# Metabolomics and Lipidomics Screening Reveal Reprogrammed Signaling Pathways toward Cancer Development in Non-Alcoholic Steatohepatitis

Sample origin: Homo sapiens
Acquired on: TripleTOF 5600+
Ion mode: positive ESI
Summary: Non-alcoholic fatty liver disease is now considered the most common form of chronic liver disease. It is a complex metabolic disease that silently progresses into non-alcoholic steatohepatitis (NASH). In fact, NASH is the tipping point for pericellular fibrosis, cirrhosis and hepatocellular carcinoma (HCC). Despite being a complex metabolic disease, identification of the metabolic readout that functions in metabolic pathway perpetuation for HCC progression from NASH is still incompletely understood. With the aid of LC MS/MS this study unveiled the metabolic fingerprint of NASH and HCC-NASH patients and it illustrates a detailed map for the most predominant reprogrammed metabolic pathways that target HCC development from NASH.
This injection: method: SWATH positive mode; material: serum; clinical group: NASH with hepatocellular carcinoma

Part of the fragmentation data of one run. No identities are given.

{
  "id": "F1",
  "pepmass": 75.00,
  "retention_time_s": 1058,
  "peak_list": [[59.050,100.0],[69.047,31.0],[53.003,14.7],[61.031,14.6],[57.054,11.3],[60.052,10.1],[70.064,7.4],[58.032,7.2],[53.040,6.8],[60.078,6.4],[72.078,5.2],[73.069,1.8],[58.066,1.6],[56.048,1.5]]
}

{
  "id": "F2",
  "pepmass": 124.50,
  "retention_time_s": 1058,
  "peak_list": [[119.087,100.0],[118.086,74.8],[91.055,46.7],[58.066,39.3],[115.055,21.5],[59.050,20.5],[117.072,20.2],[77.039,19.8],[73.064,17.1],[65.039,16.9],[72.080,16.0],[120.088,15.2],[114.089,11.5],[104.064,11.2]]
}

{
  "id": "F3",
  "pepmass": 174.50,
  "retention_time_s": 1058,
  "peak_list": [[158.154,100.0],[149.022,60.6],[135.046,59.1],[73.064,33.2],[163.037,28.7],[146.082,26.4],[93.066,24.5],[163.121,24.0],[107.051,22.7],[91.055,22.6],[162.114,22.6],[77.040,20.8],[105.070,20.6],[170.099,20.0]]
}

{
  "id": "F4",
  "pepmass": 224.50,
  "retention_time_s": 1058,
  "peak_list": [[205.158,100.0],[149.023,94.3],[220.181,47.4],[159.063,37.7],[93.068,34.6],[165.053,29.3],[219.179,26.3],[206.166,23.6],[73.064,23.5],[57.069,21.9],[91.052,21.6],[77.038,20.6],[217.110,20.5],[141.001,19.0]]
}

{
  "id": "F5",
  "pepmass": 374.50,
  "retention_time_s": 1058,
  "peak_list": [[147.081,100.0],[148.086,34.8],[149.024,18.2],[275.261,17.9],[371.118,16.6],[119.087,8.5],[349.138,8.4],[365.280,7.6],[149.087,7.3],[313.218,6.4],[107.070,6.2],[335.280,6.2],[259.163,5.7],[363.158,5.7]]
}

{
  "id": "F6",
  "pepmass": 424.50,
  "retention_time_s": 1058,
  "peak_list": [[147.078,100.0],[59.061,85.7],[419.321,63.4],[414.200,53.5],[407.197,50.2],[409.293,48.4],[371.122,45.3],[185.120,44.6],[420.337,44.4],[389.273,42.8],[401.292,41.6],[383.283,37.0],[402.335,37.0],[371.260,36.5]]
}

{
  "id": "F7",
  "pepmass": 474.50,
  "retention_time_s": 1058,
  "peak_list": [[184.073,100.0],[104.106,47.2],[185.076,28.1],[313.274,20.5],[124.999,11.1],[258.111,9.8],[86.096,7.4],[166.063,6.9],[105.110,6.7],[419.256,6.3],[314.279,4.9],[186.078,4.5],[60.081,3.0],[339.288,2.7]]
}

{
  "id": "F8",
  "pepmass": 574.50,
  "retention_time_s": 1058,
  "peak_list": [[496.341,100.0],[560.313,66.2],[497.343,28.8],[568.334,27.1],[561.316,22.7],[518.319,22.0],[525.235,17.9],[184.073,17.4],[501.231,17.3],[534.294,16.9],[562.313,14.7],[104.107,11.0],[569.338,10.6],[521.251,9.5]]
}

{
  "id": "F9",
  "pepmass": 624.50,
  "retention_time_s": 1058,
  "peak_list": [[534.298,100.0],[535.302,38.2],[616.174,34.4],[610.188,33.1],[355.071,22.4],[611.185,21.6],[617.179,20.5],[612.182,16.3],[475.227,15.4],[536.290,15.2],[608.232,13.1],[518.323,12.6],[496.334,9.8],[618.416,7.5]]
}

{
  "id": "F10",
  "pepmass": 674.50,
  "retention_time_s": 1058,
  "peak_list": [[534.299,100.0],[147.081,46.0],[535.304,29.9],[616.174,24.1],[349.137,23.9],[536.299,18.4],[475.223,14.1],[617.182,11.3],[666.184,9.6],[584.325,9.4],[518.324,8.5],[668.193,8.4],[663.452,8.3],[429.091,8.0]]
}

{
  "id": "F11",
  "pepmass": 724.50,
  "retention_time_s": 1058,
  "peak_list": [[534.298,100.0],[387.093,70.9],[371.118,31.3],[184.073,31.3],[535.297,26.0],[147.080,24.8],[703.580,24.3],[388.095,22.9],[536.298,22.6],[349.141,21.1],[475.222,18.2],[704.578,17.0],[709.433,11.6],[701.558,10.8]]
}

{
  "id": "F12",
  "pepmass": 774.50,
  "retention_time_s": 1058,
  "peak_list": [[534.296,100.0],[535.301,35.5],[518.322,28.0],[536.298,15.2],[407.186,14.9],[496.345,14.4],[758.230,14.2],[753.481,13.4],[475.224,10.9],[757.549,10.7],[756.520,9.4],[519.335,8.6],[754.490,8.3],[408.194,8.3]]
}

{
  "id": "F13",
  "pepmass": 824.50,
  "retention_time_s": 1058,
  "peak_list": [[534.296,100.0],[518.323,54.2],[535.299,30.2],[496.338,24.5],[519.324,17.8],[536.297,14.2],[475.225,9.5],[497.344,7.3],[537.305,5.0],[459.247,4.2],[520.320,3.9],[806.554,3.4],[816.045,2.9],[804.568,2.8]]
}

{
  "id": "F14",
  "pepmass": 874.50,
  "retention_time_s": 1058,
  "peak_list": [[534.299,100.0],[518.323,34.7],[535.299,29.0],[536.297,16.9],[496.339,12.1],[475.221,10.6],[560.310,7.0],[868.442,6.2],[519.323,5.8],[497.344,4.8],[865.506,4.3],[858.057,4.1],[476.226,3.8],[852.514,3.7]]
}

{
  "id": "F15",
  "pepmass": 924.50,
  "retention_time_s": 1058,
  "peak_list": [[534.297,100.0],[535.301,34.8],[518.321,31.8],[536.297,12.9],[496.338,11.2],[519.330,9.1],[901.538,8.9],[922.003,8.1],[560.312,6.4],[911.498,6.3],[475.233,6.1],[910.490,6.1],[907.236,5.6],[584.310,4.5]]
}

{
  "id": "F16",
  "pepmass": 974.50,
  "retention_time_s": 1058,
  "peak_list": [[534.294,100.0],[496.340,88.0],[518.323,46.1],[616.180,38.6],[535.301,30.6],[964.303,28.2],[497.341,26.7],[965.316,17.0],[519.322,16.1],[536.293,14.9],[617.188,14.8],[599.442,8.7],[966.320,7.5],[475.220,7.3]]
}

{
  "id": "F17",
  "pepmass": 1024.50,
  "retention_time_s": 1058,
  "peak_list": [[1013.661,100.0],[534.296,95.1],[1014.662,58.4],[518.323,34.6],[1017.686,33.5],[535.298,30.8],[1018.685,21.0],[536.299,20.3],[1015.665,19.7],[496.338,14.0],[519.322,11.9],[1016.667,6.4],[475.218,6.2],[1004.667,5.4]]
}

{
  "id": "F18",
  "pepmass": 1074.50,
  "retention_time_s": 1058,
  "peak_list": [[534.294,100.0],[535.297,27.5],[1055.640,24.5],[1056.661,19.8],[518.320,18.1],[1057.487,16.8],[536.289,15.5],[1064.680,13.0],[1059.499,10.0],[584.309,9.9],[1063.657,9.0],[1057.631,8.9],[1058.660,7.6],[560.313,7.5]]
}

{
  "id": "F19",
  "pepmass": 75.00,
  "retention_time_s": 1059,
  "peak_list": [[59.050,100.0],[69.045,17.5],[53.003,13.0],[60.050,10.0],[51.022,9.1],[67.052,6.9],[73.063,6.8],[60.078,6.6],[72.046,6.3],[61.040,6.2],[53.037,5.8],[72.081,5.0],[58.065,3.9],[70.069,3.3]]
}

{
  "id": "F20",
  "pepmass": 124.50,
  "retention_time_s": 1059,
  "peak_list": [[119.086,100.0],[118.087,70.5],[91.055,61.7],[58.065,59.4],[117.072,33.3],[59.049,29.1],[72.080,25.0],[115.055,23.1],[77.039,22.5],[120.090,20.1],[65.039,19.3],[121.032,16.5],[103.053,16.0],[59.073,14.9]]
}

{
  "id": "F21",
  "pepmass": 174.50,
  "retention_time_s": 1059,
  "peak_list": [[158.155,100.0],[149.025,66.5],[135.045,56.0],[171.148,36.9],[170.097,28.1],[162.110,26.7],[143.077,26.4],[93.069,24.0],[167.075,23.3],[165.057,23.2],[135.100,21.8],[133.065,20.9],[107.050,19.9],[163.040,19.6]]
}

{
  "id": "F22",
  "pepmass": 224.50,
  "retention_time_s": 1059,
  "peak_list": [[205.158,100.0],[149.023,85.8],[220.180,52.5],[159.065,34.8],[165.056,32.2],[119.084,27.3],[222.113,27.1],[145.100,26.0],[207.170,24.7],[177.054,24.2],[93.069,23.5],[77.038,22.5],[206.161,21.9],[217.183,20.3]]
}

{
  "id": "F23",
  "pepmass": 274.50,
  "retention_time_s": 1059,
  "peak_list": [[149.023,100.0],[256.301,11.1],[150.026,11.1],[205.085,7.2],[270.286,5.2],[57.069,4.6],[121.030,3.9],[201.044,3.3],[257.302,3.1],[253.177,2.6],[249.189,2.3],[263.200,2.3],[95.087,2.0],[255.234,2.0]]
}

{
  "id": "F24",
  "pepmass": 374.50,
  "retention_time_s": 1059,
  "peak_list": [[147.080,100.0],[149.024,27.3],[148.084,26.2],[371.116,16.1],[275.257,16.0],[371.252,11.8],[349.130,10.0],[335.284,9.8],[259.168,7.2],[119.084,6.7],[367.197,6.4],[355.072,5.6],[355.222,5.5],[130.085,5.4]]
}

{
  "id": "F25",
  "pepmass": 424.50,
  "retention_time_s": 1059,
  "peak_list": [[147.079,100.0],[59.059,81.1],[414.200,60.7],[401.300,44.5],[409.280,44.2],[413.309,41.7],[407.190,39.8],[389.271,38.1],[415.201,36.8],[421.261,35.2],[403.144,33.6],[371.259,33.1],[406.271,28.6],[420.342,28.4]]
}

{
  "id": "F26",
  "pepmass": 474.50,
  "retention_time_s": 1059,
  "peak_list": [[184.071,100.0],[104.105,45.9],[185.075,23.3],[313.271,19.3],[124.998,10.9],[258.109,9.8],[86.095,7.7],[419.254,6.4],[105.108,5.8],[166.061,5.7],[314.274,5.1],[186.077,3.8],[60.080,3.1],[339.285,2.9]]
}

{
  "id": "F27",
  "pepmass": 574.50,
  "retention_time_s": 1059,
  "peak_list": [[560.313,100.0],[496.343,69.5],[561.316,40.0],[501.243,25.6],[518.326,25.5],[568.340,25.1],[525.244,22.6],[497.345,18.0],[562.314,17.7],[184.074,15.1],[104.107,12.0],[569.339,12.0],[459.249,10.7],[570.361,10.5]]
}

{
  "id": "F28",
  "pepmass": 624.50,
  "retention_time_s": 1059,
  "peak_list": [[534.300,100.0],[616.178,45.8],[610.189,40.6],[535.301,36.3],[611.185,28.0],[617.180,23.5],[355.069,21.9],[475.223,18.8],[518.327,17.9],[608.234,17.9],[612.180,17.1],[536.299,14.4],[496.349,10.3],[356.073,9.7]]
}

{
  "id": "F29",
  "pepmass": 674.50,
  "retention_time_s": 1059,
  "peak_list": [[534.294,100.0],[147.080,47.2],[535.298,30.7],[616.180,21.2],[349.135,19.3],[475.223,18.5],[536.292,9.6],[518.325,9.5],[617.172,9.0],[663.418,8.6],[668.176,8.0],[350.143,7.6],[429.087,7.2],[665.405,7.1]]
}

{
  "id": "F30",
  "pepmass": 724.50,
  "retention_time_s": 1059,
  "peak_list": [[387.090,100.0],[534.295,95.5],[184.069,39.2],[703.570,31.2],[371.114,28.1],[388.093,25.8],[535.292,24.9],[475.225,20.3],[349.133,18.2],[705.428,16.7],[147.078,16.0],[704.580,15.8],[719.234,15.6],[536.293,15.1]]
}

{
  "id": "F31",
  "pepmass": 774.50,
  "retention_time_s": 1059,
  "peak_list": [[534.294,100.0],[535.297,22.0],[518.327,14.2],[753.478,14.2],[760.221,13.6],[758.224,12.8],[759.236,11.8],[184.074,11.4],[475.220,10.8],[755.462,9.0],[768.523,8.8],[767.550,8.8],[756.559,8.4],[536.296,7.8]]
}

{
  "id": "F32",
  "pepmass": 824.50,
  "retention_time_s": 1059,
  "peak_list": [[534.298,100.0],[518.324,53.1],[535.298,33.5],[519.328,19.9],[536.298,14.7],[475.225,8.6],[496.342,7.1],[818.496,6.9],[816.047,6.0],[815.505,5.2],[807.585,5.0],[802.569,4.7],[805.571,4.4],[805.406,4.4]]
}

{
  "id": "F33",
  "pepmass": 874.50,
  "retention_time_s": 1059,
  "peak_list": [[534.297,100.0],[518.322,34.8],[535.302,25.6],[496.337,13.2],[536.298,11.3],[519.326,10.7],[475.226,8.9],[544.348,8.5],[560.307,8.5],[871.996,5.5],[584.321,5.5],[861.519,5.3],[869.557,4.9],[497.354,4.4]]
}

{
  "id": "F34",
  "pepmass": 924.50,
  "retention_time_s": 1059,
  "peak_list": [[534.298,100.0],[535.303,30.5],[518.326,28.6],[536.298,12.1],[475.227,7.6],[560.310,7.5],[496.341,7.5],[519.317,5.7],[537.312,5.0],[909.465,4.9],[476.238,4.8],[922.025,4.2],[909.923,4.2],[907.493,4.2]]
}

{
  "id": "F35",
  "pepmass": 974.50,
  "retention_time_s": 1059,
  "peak_list": [[534.294,100.0],[496.338,64.2],[518.320,43.7],[535.299,37.1],[964.300,33.3],[616.176,27.3],[965.309,22.8],[497.344,19.4],[519.325,12.5],[617.185,11.8],[966.314,9.9],[536.294,9.8],[560.313,8.2],[475.217,7.0]]
}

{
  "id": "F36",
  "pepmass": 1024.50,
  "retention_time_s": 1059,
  "peak_list": [[534.297,100.0],[1013.653,87.6],[1014.656,50.5],[1017.686,37.7],[518.324,34.6],[535.299,31.8],[1018.688,24.7],[1015.655,19.2],[496.342,13.0],[1016.660,12.6],[536.299,12.5],[1019.710,9.2],[560.311,6.9],[519.325,6.7]]
}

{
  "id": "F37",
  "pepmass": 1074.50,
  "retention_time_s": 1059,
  "peak_list": [[534.297,100.0],[1055.642,30.8],[535.299,28.7],[518.325,19.6],[560.311,15.8],[1057.501,15.3],[1056.671,14.9],[1063.668,14.4],[536.295,9.3],[1057.723,9.0],[1058.496,6.9],[1053.612,6.8],[1065.683,6.4],[1068.712,6.4]]
}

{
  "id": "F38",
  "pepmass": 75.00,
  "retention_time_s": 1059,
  "peak_list": [[59.049,100.0],[69.043,37.3],[53.000,14.7],[61.026,11.8],[60.081,10.4],[56.049,9.6],[70.063,7.0],[60.050,6.2],[53.036,6.1],[67.057,5.5],[63.017,4.0],[58.029,3.9],[68.052,3.7],[72.077,3.3]]
}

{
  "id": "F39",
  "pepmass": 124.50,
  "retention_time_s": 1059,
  "peak_list": [[119.086,100.0],[118.085,74.4],[91.054,52.5],[58.065,41.2],[59.049,24.4],[65.039,18.2],[117.067,17.7],[73.064,17.0],[77.038,16.8],[59.071,13.6],[115.053,13.6],[104.063,13.5],[120.089,13.4],[79.053,12.8]]
}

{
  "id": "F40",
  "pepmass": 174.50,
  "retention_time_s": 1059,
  "peak_list": [[158.151,100.0],[135.042,42.5],[149.022,33.5],[135.098,17.8],[105.068,16.8],[121.027,15.7],[91.052,15.6],[117.061,15.4],[156.083,15.2],[158.097,15.0],[163.039,14.1],[89.056,13.8],[133.063,13.6],[133.097,13.2]]
}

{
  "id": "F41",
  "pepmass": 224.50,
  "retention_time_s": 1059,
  "peak_list": [[205.158,100.0],[149.021,93.7],[220.182,43.0],[159.065,28.9],[129.068,22.6],[222.113,21.2],[141.001,20.4],[165.054,20.4],[217.108,20.4],[175.149,19.6],[91.050,19.4],[203.147,18.8],[211.161,18.6],[95.084,18.1]]
}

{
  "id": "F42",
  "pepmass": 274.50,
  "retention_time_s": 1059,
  "peak_list": [[149.023,100.0],[256.302,14.8],[150.026,14.4],[205.086,6.7],[270.309,4.5],[201.047,4.1],[57.069,4.1],[121.029,2.9],[145.100,2.6],[221.121,2.4],[249.179,2.3],[135.114,2.2],[121.101,2.1],[270.280,2.1]]
}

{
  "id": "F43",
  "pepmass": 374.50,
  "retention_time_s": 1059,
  "peak_list": [[147.079,100.0],[148.081,36.9],[371.114,21.5],[371.259,19.7],[149.021,19.6],[275.258,17.6],[349.131,17.0],[259.164,10.4],[355.071,10.4],[367.189,9.5],[356.068,8.7],[335.276,8.3],[365.278,8.1],[149.085,7.9]]
}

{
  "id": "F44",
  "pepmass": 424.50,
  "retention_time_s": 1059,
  "peak_list": [[414.201,100.0],[147.079,92.6],[419.311,57.8],[389.273,49.6],[407.194,48.3],[59.060,47.7],[400.328,44.4],[401.311,42.9],[185.120,37.2],[403.147,37.2],[409.309,36.5],[406.279,34.7],[371.259,34.0],[411.260,33.8]]
}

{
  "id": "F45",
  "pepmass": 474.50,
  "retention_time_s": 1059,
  "peak_list": [[184.071,100.0],[104.106,49.3],[185.075,24.5],[313.273,18.3],[124.998,11.3],[258.110,9.1],[86.096,7.7],[419.255,6.7],[105.110,6.3],[166.061,6.2],[314.277,5.5],[186.077,3.6],[60.080,3.0],[445.117,2.6]]
}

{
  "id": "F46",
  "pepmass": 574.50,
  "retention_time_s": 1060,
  "peak_list": [[560.310,100.0],[561.316,37.9],[496.340,31.8],[501.238,30.5],[562.309,20.8],[568.339,18.1],[518.318,15.0],[525.238,13.6],[569.346,12.0],[534.294,8.5],[497.347,8.0],[570.344,7.7],[459.250,7.6],[104.107,7.4]]
}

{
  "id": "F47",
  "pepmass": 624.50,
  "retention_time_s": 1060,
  "peak_list": [[534.297,100.0],[610.183,43.2],[616.174,37.8],[535.296,34.3],[355.065,25.7],[611.185,24.8],[612.178,20.1],[617.170,20.0],[475.219,16.3],[608.228,13.8],[613.181,11.9],[614.179,11.0],[536.294,10.3],[518.324,10.2]]
}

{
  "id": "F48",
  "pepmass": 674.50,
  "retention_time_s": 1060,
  "peak_list": [[534.294,100.0],[147.079,45.8],[535.297,31.8],[349.133,26.8],[616.171,20.7],[475.226,18.4],[617.185,12.9],[536.296,11.8],[660.423,10.9],[584.304,9.4],[659.459,8.4],[341.016,8.2],[518.318,7.7],[429.089,7.7]]
}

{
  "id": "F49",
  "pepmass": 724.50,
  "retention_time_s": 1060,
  "peak_list": [[534.293,100.0],[387.090,80.6],[703.566,53.8],[184.072,47.3],[371.114,30.8],[535.299,22.6],[147.078,21.1],[704.574,19.8],[349.139,18.8],[719.250,17.1],[475.220,16.6],[518.318,16.4],[388.091,15.6],[536.298,13.5]]
}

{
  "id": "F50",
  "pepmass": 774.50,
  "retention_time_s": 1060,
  "peak_list": [[534.302,100.0],[535.304,27.4],[518.328,19.4],[536.294,15.2],[753.458,14.2],[560.312,13.6],[760.217,12.6],[767.457,12.6],[414.203,12.6],[758.225,12.6],[756.552,12.3],[475.222,10.5],[767.515,9.5],[766.490,9.2]]
}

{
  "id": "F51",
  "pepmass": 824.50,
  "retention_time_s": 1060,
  "peak_list": [[534.297,100.0],[518.323,50.4],[535.304,26.4],[519.324,20.6],[475.226,11.6],[536.301,10.5],[496.338,9.4],[805.562,8.3],[560.308,7.8],[804.586,7.7],[520.335,5.9],[813.481,5.1],[807.594,4.5],[821.460,4.1]]
}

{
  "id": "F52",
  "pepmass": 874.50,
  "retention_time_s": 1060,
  "peak_list": [[534.296,100.0],[518.319,35.7],[535.293,31.7],[560.311,19.5],[536.300,13.4],[544.340,12.4],[475.224,8.6],[496.335,8.2],[519.319,6.1],[545.345,5.2],[858.329,5.2],[862.499,5.2],[858.534,5.0],[561.318,4.7]]
}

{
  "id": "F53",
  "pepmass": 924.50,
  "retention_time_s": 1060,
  "peak_list": [[534.297,100.0],[518.319,30.8],[535.305,30.6],[536.285,21.1],[496.343,11.7],[560.310,9.6],[910.463,9.4],[475.222,8.0],[561.320,7.3],[519.319,6.9],[584.316,6.2],[608.223,5.5],[922.474,5.5],[906.511,5.4]]
}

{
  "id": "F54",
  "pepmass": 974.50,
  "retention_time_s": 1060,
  "peak_list": [[534.297,100.0],[496.339,63.9],[964.309,61.6],[616.176,45.2],[965.297,42.8],[518.319,40.0],[535.298,38.3],[497.341,19.0],[617.178,17.5],[560.316,16.0],[519.326,13.0],[536.293,12.6],[972.648,11.6],[966.316,10.1]]
}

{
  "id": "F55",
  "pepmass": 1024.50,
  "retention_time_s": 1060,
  "peak_list": [[534.298,100.0],[1013.657,75.3],[1017.691,51.3],[1014.663,40.5],[535.301,34.6],[518.321,31.1],[1018.693,30.0],[536.294,15.8],[1015.653,14.8],[496.341,14.1],[1019.699,13.3],[560.307,12.5],[519.326,10.4],[475.225,4.6]]
}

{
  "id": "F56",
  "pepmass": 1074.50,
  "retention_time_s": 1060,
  "peak_list": [[534.295,100.0],[1055.635,38.4],[535.300,28.8],[1056.640,27.8],[518.321,21.3],[1057.485,21.2],[1063.665,17.7],[1057.640,13.6],[560.309,12.3],[536.303,11.8],[1068.723,9.6],[1064.666,8.8],[1058.500,8.5],[1054.573,8.3]]
}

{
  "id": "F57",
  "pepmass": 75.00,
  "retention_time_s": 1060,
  "peak_list": [[59.049,100.0],[69.045,21.6],[53.002,13.6],[61.028,12.8],[53.038,10.5],[58.031,7.5],[60.081,7.0],[72.080,6.7],[61.041,6.6],[52.021,5.2],[60.047,4.7],[51.024,4.7],[72.042,4.1],[70.066,3.5]]
}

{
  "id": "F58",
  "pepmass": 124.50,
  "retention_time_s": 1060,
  "peak_list": [[119.084,100.0],[118.084,86.9],[91.054,68.2],[58.064,44.7],[120.083,25.3],[59.048,24.6],[65.037,24.2],[117.070,23.5],[77.038,20.3],[73.064,16.9],[59.071,16.6],[72.077,15.9],[115.051,15.4],[103.053,15.3]]
}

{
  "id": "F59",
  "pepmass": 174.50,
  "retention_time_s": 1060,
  "peak_list": [[158.152,100.0],[149.023,65.4],[135.043,33.7],[135.104,25.0],[65.038,18.3],[170.093,18.3],[163.120,17.3],[131.085,16.5],[105.069,16.2],[133.065,15.2],[153.125,14.1],[159.156,13.8],[171.108,13.7],[107.049,13.6]]
}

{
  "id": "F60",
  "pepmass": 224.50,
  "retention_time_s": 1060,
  "peak_list": [[205.161,100.0],[149.024,90.1],[220.181,31.6],[159.064,29.9],[206.162,24.0],[73.063,23.7],[165.054,23.5],[219.173,22.6],[129.067,22.3],[93.069,19.8],[207.165,19.0],[222.117,18.1],[155.071,17.7],[121.063,16.8]]
}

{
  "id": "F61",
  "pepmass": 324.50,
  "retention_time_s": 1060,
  "peak_list": [[147.081,100.0],[148.084,14.2],[119.085,10.4],[304.301,6.7],[305.304,2.5],[91.055,2.2],[277.216,1.9],[209.118,1.8],[237.113,1.7],[212.238,1.3],[307.239,1.2],[269.140,1.1]]
}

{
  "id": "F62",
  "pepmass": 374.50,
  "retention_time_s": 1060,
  "peak_list": [[147.078,100.0],[148.083,25.6],[149.022,23.3],[371.257,21.9],[371.112,20.1],[275.256,12.9],[349.135,10.7],[107.068,9.7],[367.188,9.5],[119.083,9.4],[335.279,9.2],[372.257,9.2],[133.084,8.5],[259.165,8.5]]
}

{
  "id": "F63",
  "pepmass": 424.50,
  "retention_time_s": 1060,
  "peak_list": [[147.080,100.0],[414.206,98.0],[419.326,65.3],[59.061,62.7],[407.193,54.6],[403.149,51.9],[402.339,38.0],[407.289,37.3],[406.267,36.4],[415.210,35.1],[387.168,34.6],[259.172,34.0],[413.286,31.7],[415.320,28.2]]
}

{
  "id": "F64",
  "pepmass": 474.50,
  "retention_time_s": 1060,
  "peak_list": [[184.071,100.0],[104.106,37.4],[185.075,24.5],[313.274,16.4],[124.998,9.4],[258.111,7.1],[86.096,6.3],[419.259,5.4],[314.275,4.5],[166.061,4.4],[105.110,4.0],[186.078,3.5],[341.017,2.5],[60.080,2.5]]
}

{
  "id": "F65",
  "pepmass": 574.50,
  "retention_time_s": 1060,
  "peak_list": [[560.309,100.0],[561.314,36.0],[501.235,29.2],[562.310,18.2],[496.336,16.8],[525.231,12.4],[568.336,12.2],[518.317,12.0],[534.291,8.0],[563.313,7.9],[559.200,7.2],[502.238,7.1],[373.308,7.0],[162.954,6.7]]
}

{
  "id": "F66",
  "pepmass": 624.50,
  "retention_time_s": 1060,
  "peak_list": [[534.297,100.0],[616.173,50.3],[610.186,43.2],[535.298,35.1],[611.187,26.4],[355.068,25.8],[617.183,18.4],[475.225,16.4],[612.182,16.0],[560.307,15.4],[536.296,13.6],[608.226,13.4],[518.328,13.3],[613.183,12.5]]
}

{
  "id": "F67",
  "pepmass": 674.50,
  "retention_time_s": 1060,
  "peak_list": [[534.295,100.0],[147.079,43.3],[616.170,27.1],[535.305,25.9],[349.134,20.2],[475.224,17.7],[617.177,17.2],[518.320,11.4],[429.089,9.2],[536.292,8.8],[650.436,8.4],[522.371,8.0],[560.303,7.9],[668.175,7.9]]
}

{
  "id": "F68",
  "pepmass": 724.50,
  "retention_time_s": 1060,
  "peak_list": [[387.093,100.0],[534.296,95.8],[703.576,48.8],[184.075,40.3],[371.115,31.2],[349.137,29.0],[704.578,28.4],[147.082,28.1],[535.300,27.8],[388.099,24.9],[560.307,20.1],[475.220,16.2],[398.231,14.3],[518.323,13.3]]
}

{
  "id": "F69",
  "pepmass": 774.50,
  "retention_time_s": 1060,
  "peak_list": [[534.297,100.0],[535.296,31.5],[758.212,19.1],[759.222,16.1],[760.224,15.8],[536.290,15.0],[756.504,14.3],[184.073,14.2],[518.325,14.2],[767.552,13.5],[753.459,12.9],[764.358,12.3],[769.457,12.0],[560.315,11.8]]
}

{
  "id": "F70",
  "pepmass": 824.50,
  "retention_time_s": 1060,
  "peak_list": [[534.295,100.0],[518.321,48.8],[535.298,21.9],[536.301,14.4],[519.323,13.2],[496.339,10.6],[475.226,8.8],[560.307,7.8],[812.518,7.5],[804.586,6.6],[807.534,6.4],[802.054,5.8],[819.514,5.7],[497.347,5.3]]
}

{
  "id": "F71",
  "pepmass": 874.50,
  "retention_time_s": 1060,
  "peak_list": [[534.294,100.0],[535.294,31.4],[518.319,31.0],[560.314,24.2],[544.334,18.7],[496.335,14.8],[536.301,12.0],[475.217,9.1],[519.324,7.0],[561.311,6.1],[545.338,5.6],[543.241,5.3],[584.304,5.1],[872.544,4.9]]
}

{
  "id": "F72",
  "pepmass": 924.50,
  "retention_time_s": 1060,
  "peak_list": [[534.300,100.0],[535.302,33.3],[518.328,20.0],[560.314,18.4],[536.303,14.3],[519.328,8.8],[496.353,8.3],[907.276,8.0],[475.229,8.0],[921.978,7.0],[627.538,6.9],[906.277,6.7],[908.869,6.5],[902.577,5.6]]
}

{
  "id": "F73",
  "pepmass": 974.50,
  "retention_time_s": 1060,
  "peak_list": [[534.296,100.0],[496.343,52.7],[518.325,50.7],[616.182,49.8],[964.303,49.7],[965.307,39.3],[535.301,28.8],[617.188,19.1],[560.310,13.2],[536.291,12.8],[497.336,12.7],[519.329,11.4],[966.326,10.7],[963.330,7.9]]
}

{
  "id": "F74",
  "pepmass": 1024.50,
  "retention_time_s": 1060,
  "peak_list": [[534.298,100.0],[1013.661,86.2],[1017.696,65.0],[1014.658,59.7],[1018.699,47.5],[518.325,36.7],[535.303,27.1],[536.298,19.1],[1015.674,13.9],[1012.703,13.6],[496.345,13.2],[1019.693,11.9],[560.313,10.2],[519.327,10.1]]
}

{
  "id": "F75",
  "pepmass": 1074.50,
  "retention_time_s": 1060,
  "peak_list": [[534.298,100.0],[1055.641,59.8],[535.295,29.2],[1056.649,25.1],[560.306,21.6],[1057.657,19.0],[518.321,18.5],[1057.497,17.8],[1070.681,14.2],[1065.650,13.0],[1056.712,12.7],[536.295,12.3],[1063.682,11.8],[1064.656,10.7]]
}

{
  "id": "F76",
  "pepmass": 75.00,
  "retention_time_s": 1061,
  "peak_list": [[59.051,100.0],[69.046,19.2],[53.002,11.1],[61.028,9.2],[53.039,7.5],[61.040,6.1],[72.080,5.8],[52.028,5.3],[60.053,4.8],[60.079,3.8],[55.055,3.6],[65.040,3.5],[70.063,3.3],[58.069,3.0]]
}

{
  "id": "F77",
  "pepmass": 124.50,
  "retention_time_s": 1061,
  "peak_list": [[118.085,100.0],[119.084,97.1],[91.052,72.2],[58.064,70.8],[59.048,28.4],[103.053,26.3],[77.037,25.8],[59.071,24.9],[65.037,23.4],[72.080,23.1],[104.060,19.9],[121.027,19.1],[117.066,16.7],[79.054,16.6]]
}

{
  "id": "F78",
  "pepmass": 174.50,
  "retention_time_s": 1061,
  "peak_list": [[158.152,100.0],[149.023,64.6],[135.044,53.9],[162.111,28.7],[130.064,28.2],[105.065,27.6],[135.107,26.2],[107.046,25.0],[93.063,23.4],[133.062,17.2],[152.140,16.2],[171.101,14.4],[155.067,14.4],[149.118,14.1]]
}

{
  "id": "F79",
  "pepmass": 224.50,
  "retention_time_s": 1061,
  "peak_list": [[149.023,100.0],[205.158,83.8],[93.069,28.7],[217.105,28.3],[207.169,28.2],[173.082,28.1],[159.066,27.5],[165.056,25.8],[220.181,24.1],[219.177,24.0],[91.053,23.8],[211.170,21.7],[161.098,21.2],[206.164,19.6]]
}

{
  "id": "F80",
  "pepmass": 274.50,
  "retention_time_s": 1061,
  "peak_list": [[149.022,100.0],[256.298,14.6],[150.025,10.0],[205.084,6.7],[57.069,6.1],[270.311,5.2],[201.046,4.4],[270.279,4.2],[121.027,3.6],[249.182,3.4],[241.130,2.9],[258.112,2.9],[257.305,2.3],[112.895,2.3]]
}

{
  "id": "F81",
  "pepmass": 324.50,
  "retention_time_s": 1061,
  "peak_list": [[147.079,100.0],[148.082,13.2],[304.298,11.4],[119.085,10.3],[305.302,3.0],[237.111,2.4],[91.053,2.3],[212.237,2.3],[209.114,2.1],[277.214,1.7],[295.223,1.4],[313.232,1.1],[112.893,1.1],[291.247,1.0]]
}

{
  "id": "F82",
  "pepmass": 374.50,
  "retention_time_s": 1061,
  "peak_list": [[147.080,100.0],[371.258,48.2],[148.084,36.8],[149.023,28.0],[371.117,24.1],[275.258,16.9],[335.287,16.7],[365.275,14.0],[372.262,13.7],[349.135,13.2],[107.068,13.2],[363.160,12.4],[355.077,11.7],[259.168,9.8]]
}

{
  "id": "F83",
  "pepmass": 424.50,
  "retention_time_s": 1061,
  "peak_list": [[147.080,100.0],[59.061,39.3],[414.199,34.4],[403.239,29.4],[377.267,26.7],[419.317,26.5],[415.209,26.4],[385.311,26.2],[405.242,26.1],[403.150,26.0],[148.085,26.0],[420.326,25.6],[389.265,24.7],[405.166,24.3]]
}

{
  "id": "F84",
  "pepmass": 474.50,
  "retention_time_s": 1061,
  "peak_list": [[184.074,100.0],[104.107,32.3],[185.078,22.5],[313.277,15.4],[125.001,9.2],[258.113,7.2],[419.261,6.8],[86.097,6.5],[166.063,4.6],[105.110,4.2],[314.279,3.9],[186.078,3.5],[339.294,2.7],[445.128,2.3]]
}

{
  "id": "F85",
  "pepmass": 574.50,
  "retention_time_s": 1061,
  "peak_list": [[560.312,100.0],[561.319,41.5],[501.241,29.9],[562.311,22.3],[496.341,16.7],[568.339,10.6],[502.238,10.2],[525.237,10.1],[518.319,8.2],[563.324,7.9],[162.956,7.4],[569.330,7.0],[570.346,6.0],[184.072,5.2]]
}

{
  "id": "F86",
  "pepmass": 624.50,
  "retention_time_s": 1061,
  "peak_list": [[534.295,100.0],[610.185,68.8],[616.172,56.8],[611.187,41.7],[355.070,31.0],[617.177,28.7],[535.299,25.6],[612.192,24.9],[560.311,21.7],[608.233,18.0],[536.296,16.0],[356.068,13.0],[475.220,12.9],[605.333,12.5]]
}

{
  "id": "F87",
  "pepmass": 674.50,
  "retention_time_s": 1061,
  "peak_list": [[534.297,100.0],[616.173,57.3],[147.082,48.2],[535.302,28.3],[617.189,25.4],[349.135,22.3],[429.093,14.8],[518.328,13.5],[475.229,12.6],[665.396,11.7],[657.388,11.7],[536.296,11.7],[560.316,10.5],[584.320,10.1]]
}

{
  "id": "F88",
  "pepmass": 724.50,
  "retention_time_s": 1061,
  "peak_list": [[387.093,100.0],[534.294,86.0],[703.570,58.8],[184.073,53.0],[371.114,38.7],[704.575,25.6],[535.298,24.8],[705.572,23.8],[349.138,22.6],[388.098,19.9],[560.315,18.0],[706.475,17.3],[147.079,17.3],[518.326,17.2]]
}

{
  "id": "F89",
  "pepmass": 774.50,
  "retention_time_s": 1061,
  "peak_list": [[534.295,100.0],[535.299,49.3],[758.224,36.2],[560.306,28.4],[759.236,25.3],[518.323,22.3],[414.196,19.0],[184.072,17.8],[761.420,14.0],[768.531,13.5],[756.561,12.6],[766.648,12.2],[753.469,12.2],[475.222,12.1]]
}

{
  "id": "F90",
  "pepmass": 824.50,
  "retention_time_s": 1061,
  "peak_list": [[534.291,100.0],[518.318,41.6],[535.297,20.0],[519.324,14.5],[496.336,13.8],[560.311,11.5],[536.290,10.6],[475.220,9.8],[804.574,8.0],[817.281,6.2],[551.502,5.9],[819.532,5.4],[820.021,4.9],[822.486,4.5]]
}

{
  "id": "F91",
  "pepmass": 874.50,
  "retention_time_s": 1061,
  "peak_list": [[534.294,100.0],[518.316,39.1],[560.313,33.0],[535.293,27.1],[544.333,26.4],[857.554,15.4],[536.294,10.2],[577.512,10.1],[519.317,9.4],[852.553,9.4],[864.502,8.8],[475.222,8.7],[872.557,8.3],[859.453,7.9]]
}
